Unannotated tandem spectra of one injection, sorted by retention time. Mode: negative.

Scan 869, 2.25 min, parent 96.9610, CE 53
> 68.2811/1
> 73.2817/1
> 73.3245/1
> 77.3740/1
> 79.9578/30
> 91.9731/2
> 96.9611/100

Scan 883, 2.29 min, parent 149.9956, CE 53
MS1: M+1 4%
> 54.1635/20
> 56.3883/23
> 56.4724/24
> 58.6986/24
> 60.4217/21
> 65.8044/29
> 67.8317/24
> 67.8855/24
> 99.3246/24
> 106.0061/31
> 149.9957/100

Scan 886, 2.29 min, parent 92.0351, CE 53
> 67.0834/14
> 69.9681/14
> 92.0352/100

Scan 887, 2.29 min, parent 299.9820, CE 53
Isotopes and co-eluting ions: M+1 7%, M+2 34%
> 52.9506/6
> 56.9154/9
> 79.9579/68
> 80.9658/37
> 101.0407/69
> 102.0439/85
> 149.0721/9
> 184.0493/100
> 220.0261/30
> 272.8163/9
> 299.9809/77

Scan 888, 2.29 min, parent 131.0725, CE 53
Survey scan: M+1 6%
> 75.0552/21
> 85.0665/99
> 91.9753/34
> 131.0727/100

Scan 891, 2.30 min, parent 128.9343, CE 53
> 52.0764/89
> 68.6498/87
> 71.3795/91
> 86.8460/100
> 92.1475/95

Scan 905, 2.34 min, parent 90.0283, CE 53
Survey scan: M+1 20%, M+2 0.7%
> 60.4497/1
> 66.4509/1
> 72.0172/2
> 88.0129/2
> 90.0285/100

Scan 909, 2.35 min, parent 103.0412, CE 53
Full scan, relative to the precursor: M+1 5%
> 57.0345/67
> 59.0138/94
> 73.0296/31
> 103.0412/100

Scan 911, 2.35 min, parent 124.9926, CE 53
> 64.9561/2
> 79.9577/25
> 96.9609/100
> 124.9925/23

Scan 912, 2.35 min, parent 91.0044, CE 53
> 64.0020/100
> 83.1642/96

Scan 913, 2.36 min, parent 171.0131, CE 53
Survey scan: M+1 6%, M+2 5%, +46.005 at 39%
> 59.0900/4
> 79.9578/100
> 107.0517/25
> 132.0367/5
> 171.0132/74

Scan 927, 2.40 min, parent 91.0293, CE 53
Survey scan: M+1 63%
> 50.4779/5
> 55.7243/6
> 91.0293/100

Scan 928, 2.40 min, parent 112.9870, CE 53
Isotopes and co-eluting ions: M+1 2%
> 55.7482/4
> 60.2579/5
> 68.1935/4
> 68.9958/100
> 79.1476/5
> 95.7797/4
> 107.3840/4
> 112.9870/5

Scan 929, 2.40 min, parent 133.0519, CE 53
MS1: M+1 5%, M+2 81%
> 56.0029/21
> 83.9729/23
> 89.0251/72
> 91.9736/35
> 99.9268/100
> 107.0516/65

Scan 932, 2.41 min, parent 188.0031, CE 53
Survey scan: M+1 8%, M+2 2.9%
> 79.9577/89
> 107.0388/23
> 108.0468/100
> 116.0510/1
> 188.0031/30

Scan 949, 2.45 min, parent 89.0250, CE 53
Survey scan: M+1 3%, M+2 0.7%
> 71.0139/3
> 87.0094/2
> 89.0251/100

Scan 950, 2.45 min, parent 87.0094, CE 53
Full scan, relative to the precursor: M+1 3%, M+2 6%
> 52.6631/6
> 53.5611/9
> 53.7736/7
> 64.9215/8
> 83.2276/9
> 87.0095/100

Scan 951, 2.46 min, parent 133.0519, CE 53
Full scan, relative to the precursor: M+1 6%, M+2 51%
> 57.0343/15
> 59.0136/7
> 69.0346/15
> 71.0139/13
> 72.9933/27
> 75.0091/15
> 87.0096/7
> 87.0458/16
> 115.0415/8
> 133.0520/100

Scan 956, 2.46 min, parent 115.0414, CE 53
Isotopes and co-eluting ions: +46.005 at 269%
> 79.9622/100
> 88.0886/92
> 115.0416/96

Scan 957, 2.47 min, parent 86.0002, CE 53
> 50.9361/12
> 63.5653/11
> 69.1539/14
> 86.0001/100

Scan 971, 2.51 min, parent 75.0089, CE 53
> 51.1134/4
> 63.1729/4
> 66.7669/5
> 75.0091/100

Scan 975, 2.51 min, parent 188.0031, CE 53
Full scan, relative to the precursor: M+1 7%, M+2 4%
> 79.9578/100
> 80.9571/8
> 81.0185/5
> 108.0421/12
> 109.0503/90
> 115.9222/8
> 182.9899/6

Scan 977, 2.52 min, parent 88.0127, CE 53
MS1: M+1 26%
> 54.0446/77
> 54.1165/81
> 75.2141/84
> 77.8749/100

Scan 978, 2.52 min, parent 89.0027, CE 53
> 71.0139/100
> 72.9934/23
> 87.0094/63

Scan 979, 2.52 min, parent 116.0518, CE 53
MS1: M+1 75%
> 55.6130/9
> 57.5305/10
> 72.0458/11
> 74.0249/75
> 78.6997/10
> 87.7465/10
> 116.0519/100

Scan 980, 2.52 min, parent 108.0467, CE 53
> 50.1129/14
> 54.3626/12
> 59.6461/12
> 68.1257/13
> 68.5764/14
> 86.8575/14
> 108.0470/100

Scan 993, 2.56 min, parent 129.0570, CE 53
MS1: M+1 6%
> 64.0604/23
> 84.9437/41
> 91.8864/22
> 120.1400/25
> 129.0573/100

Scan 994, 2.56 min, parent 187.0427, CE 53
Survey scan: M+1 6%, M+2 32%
> 57.9890/6
> 91.9740/23
> 115.0222/100
> 128.8410/7
> 187.0431/71

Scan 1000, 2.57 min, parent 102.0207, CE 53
> 56.4750/45
> 74.2835/58
> 88.1678/43
> 94.2189/45
> 102.0208/100

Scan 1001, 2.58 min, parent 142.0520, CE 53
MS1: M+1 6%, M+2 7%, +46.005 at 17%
> 91.9724/34
> 91.9783/27
> 98.0258/63
> 100.0634/13
> 142.0518/100

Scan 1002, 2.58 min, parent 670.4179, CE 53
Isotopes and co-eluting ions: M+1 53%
> 61.9882/100
> 85.0302/7
> 91.9765/22
> 111.9660/8
> 112.8973/8
> 152.8812/7
> 321.0350/9
> 431.3896/20
> 555.1351/8
> 585.3461/9
> 607.4190/28

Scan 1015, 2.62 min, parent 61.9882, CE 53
> 61.9883/100

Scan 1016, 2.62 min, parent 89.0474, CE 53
> 71.0140/100
> 87.0094/78

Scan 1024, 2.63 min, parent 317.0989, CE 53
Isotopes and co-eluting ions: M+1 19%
> 74.0110/22
> 89.0251/100
> 91.9752/53
> 128.9886/31
> 137.8852/27

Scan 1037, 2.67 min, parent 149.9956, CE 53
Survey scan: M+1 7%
> 62.0246/29
> 63.9791/33
> 91.9732/36
> 106.0058/40
> 149.9957/100

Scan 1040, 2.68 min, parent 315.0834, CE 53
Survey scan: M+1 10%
> 52.8644/20
> 58.8692/24
> 87.0094/100
> 91.9735/73
> 102.6533/25
> 171.9077/29
> 220.5612/30
> 255.4426/28
> 304.4626/27

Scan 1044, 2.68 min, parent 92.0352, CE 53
> 57.0419/10
> 71.9841/9
> 92.0353/100

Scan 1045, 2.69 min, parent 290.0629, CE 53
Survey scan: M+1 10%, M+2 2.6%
> 61.9883/100
> 81.0291/21
> 91.9740/74
> 111.8763/21

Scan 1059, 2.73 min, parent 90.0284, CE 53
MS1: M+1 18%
> 51.0096/2
> 64.2929/1
> 72.0173/4
> 90.0284/100

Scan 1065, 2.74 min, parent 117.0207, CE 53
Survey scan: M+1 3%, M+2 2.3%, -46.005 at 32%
> 56.0718/8
> 71.0504/21
> 73.0296/100
> 99.9264/52
> 117.0208/17

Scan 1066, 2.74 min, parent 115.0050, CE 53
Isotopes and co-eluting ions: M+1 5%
> 56.0040/31
> 59.9672/27
> 71.0140/100
> 98.0432/30

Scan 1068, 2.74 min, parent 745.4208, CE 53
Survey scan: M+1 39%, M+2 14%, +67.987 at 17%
> 53.0231/2
> 79.9580/5
> 80.9657/100
> 91.9731/9
> 91.9781/3
> 165.0240/10
> 255.2913/3
> 417.2519/3

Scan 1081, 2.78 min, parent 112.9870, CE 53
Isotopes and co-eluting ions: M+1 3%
> 58.8898/4
> 68.9958/100
> 92.3641/4
> 95.4106/4
> 98.4180/5
> 102.6531/5
> 112.9875/4

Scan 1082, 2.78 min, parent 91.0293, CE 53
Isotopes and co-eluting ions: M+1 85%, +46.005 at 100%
> 53.2659/9
> 69.2975/10
> 72.8243/10
> 91.0292/100

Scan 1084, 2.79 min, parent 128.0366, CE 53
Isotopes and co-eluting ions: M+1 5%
> 82.0305/2
> 91.9755/5
> 121.8977/2
> 128.0367/100

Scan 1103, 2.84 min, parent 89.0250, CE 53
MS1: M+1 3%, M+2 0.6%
> 71.0139/2
> 87.0093/2
> 89.0250/100

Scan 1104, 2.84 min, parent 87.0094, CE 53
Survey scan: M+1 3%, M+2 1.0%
> 58.0266/4
> 59.0137/10
> 59.9852/4
> 87.0093/100

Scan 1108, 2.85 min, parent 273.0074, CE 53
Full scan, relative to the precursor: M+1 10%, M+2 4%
> 54.0480/5
> 57.8920/6
> 96.9612/8
> 98.9570/11
> 106.0434/9
> 133.0309/53
> 134.0387/100
> 136.0443/11
> 137.0256/16
> 149.0625/38
> 178.0281/75
> 180.0326/11
> 193.0511/96
> 193.1227/7
> 195.0563/25
> 210.9905/7
> 212.8811/8

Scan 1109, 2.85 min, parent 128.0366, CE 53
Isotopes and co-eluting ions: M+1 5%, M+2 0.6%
> 84.9437/100
> 86.0255/38
> 87.0035/38
> 91.9744/46
> 99.9271/39

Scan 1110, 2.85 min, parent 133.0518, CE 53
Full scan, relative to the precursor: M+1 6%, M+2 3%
> 54.4796/77
> 56.4739/80
> 58.4491/77
> 70.7344/75
> 72.5917/87
> 91.9769/100
> 98.7117/96
> 119.0580/84

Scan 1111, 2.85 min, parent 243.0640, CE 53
> 91.0560/1
> 93.0353/7
> 96.9609/2
> 117.0359/2
> 119.0516/100
> 163.0412/25

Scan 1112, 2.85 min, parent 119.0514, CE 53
> 72.9932/80
> 75.0089/63
> 93.0355/15
> 119.0515/100

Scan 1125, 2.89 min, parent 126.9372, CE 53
> 60.0395/57
> 82.9464/100
> 91.9757/82
> 109.0844/75

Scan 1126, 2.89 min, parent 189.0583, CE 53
> 99.0096/43
> 99.9266/42
> 109.0310/66
> 115.0225/40
> 115.9220/53
> 129.0208/48
> 132.0508/39
> 155.8825/34
> 189.0593/100

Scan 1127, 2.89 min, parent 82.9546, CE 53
> 50.9640/1
> 66.9592/13
> 82.9545/100

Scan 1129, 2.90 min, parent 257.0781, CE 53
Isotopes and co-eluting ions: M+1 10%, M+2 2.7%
> 69.2557/81
> 70.6673/80
> 74.4275/80
> 81.9689/72
> 107.8008/100
> 110.4568/88
> 118.5617/83
> 228.8890/98
> 251.0620/86

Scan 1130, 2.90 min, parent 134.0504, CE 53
> 53.9329/6
> 84.0106/7
> 91.9727/7
> 134.0505/100

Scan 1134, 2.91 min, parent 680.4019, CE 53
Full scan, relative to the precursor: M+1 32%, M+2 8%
> 59.0136/26
> 67.9795/24
> 91.9772/58
> 187.1481/28
> 252.7679/27
> 308.2772/33
> 375.3274/69
> 447.1847/27
> 551.3597/100
> 620.9240/27

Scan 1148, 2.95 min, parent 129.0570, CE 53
> 54.4745/78
> 54.5722/63
> 57.3501/66
> 64.6800/73
> 83.0337/100
> 89.5860/85
> 91.9739/86

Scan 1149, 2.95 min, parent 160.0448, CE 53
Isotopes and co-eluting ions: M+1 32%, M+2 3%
> 51.9023/4
> 58.0296/9
> 116.0520/8
> 118.0527/6
> 160.0416/100

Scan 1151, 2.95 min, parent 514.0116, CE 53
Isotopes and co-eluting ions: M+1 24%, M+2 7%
> 78.0119/14
> 93.0290/15
> 116.0522/18
> 133.0311/16
> 134.0387/74
> 160.0420/64
> 178.0277/19
> 193.0516/100
> 230.1101/17
> 256.7323/17
> 270.1735/16
> 273.0065/26

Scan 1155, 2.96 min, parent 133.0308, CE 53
> 69.0345/16
> 71.0140/25
> 71.8873/15
> 72.9932/29
> 75.0091/20
> 87.0457/15
> 103.0958/14
> 105.9268/16
> 133.0309/100

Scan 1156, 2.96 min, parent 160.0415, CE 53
> 58.0297/4
> 82.0484/4
> 92.0515/6
> 118.0315/4
> 118.0533/4
> 160.0416/100

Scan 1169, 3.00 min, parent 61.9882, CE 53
> 61.9883/100

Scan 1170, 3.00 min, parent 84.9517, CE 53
> 63.9147/3
> 68.9563/15
> 84.9517/100

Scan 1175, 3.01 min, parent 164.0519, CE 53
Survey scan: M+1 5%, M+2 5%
> 57.8680/41
> 66.0097/69
> 66.5021/37
> 111.5885/46
> 120.0548/100
> 121.7940/45

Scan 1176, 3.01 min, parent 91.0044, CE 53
> 55.8737/72
> 66.3190/100
> 82.4510/83

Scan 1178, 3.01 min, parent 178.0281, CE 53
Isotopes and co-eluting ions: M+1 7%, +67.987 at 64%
> 91.9765/39
> 133.0305/92
> 134.0385/100
> 178.0290/51

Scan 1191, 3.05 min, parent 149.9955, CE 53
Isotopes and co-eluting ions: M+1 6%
> 106.0061/59
> 116.9979/37
> 138.8390/38
> 142.1022/36
> 149.9954/100

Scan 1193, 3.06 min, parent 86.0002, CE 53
> 51.3132/13
> 51.9174/13
> 53.7960/11
> 59.6329/12
> 67.6315/11
> 69.6186/12
> 82.8473/13
> 86.0001/100

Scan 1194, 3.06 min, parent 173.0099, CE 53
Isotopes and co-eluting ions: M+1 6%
> 75.0415/12
> 93.0354/42
> 111.0104/100
> 140.9651/15

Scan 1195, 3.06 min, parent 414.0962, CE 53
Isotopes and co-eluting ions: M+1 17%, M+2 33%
> 59.0137/22
> 71.0139/34
> 72.9933/44
> 100.8665/19
> 103.9209/17
> 192.2321/17
> 243.8358/19
> 414.0971/100

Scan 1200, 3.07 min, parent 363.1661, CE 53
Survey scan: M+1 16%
> 50.9896/37
> 59.0137/68
> 91.9752/100
> 187.1347/74
> 363.1667/81

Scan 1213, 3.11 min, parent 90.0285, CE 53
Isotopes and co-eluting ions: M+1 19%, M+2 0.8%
> 60.0525/2
> 90.0284/100

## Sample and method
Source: Rattus norvegicus
Mass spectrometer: Thermo Q Exactive Orbitrap
Health: control (group housed)
Time: 3 weeks treatment
Treatment: vehicle (saline)
Material: serum
Run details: group: Control; chromatography: HILIC; SeQuant ZIC-HILIC (150 x 2.1mm,5um)
Study: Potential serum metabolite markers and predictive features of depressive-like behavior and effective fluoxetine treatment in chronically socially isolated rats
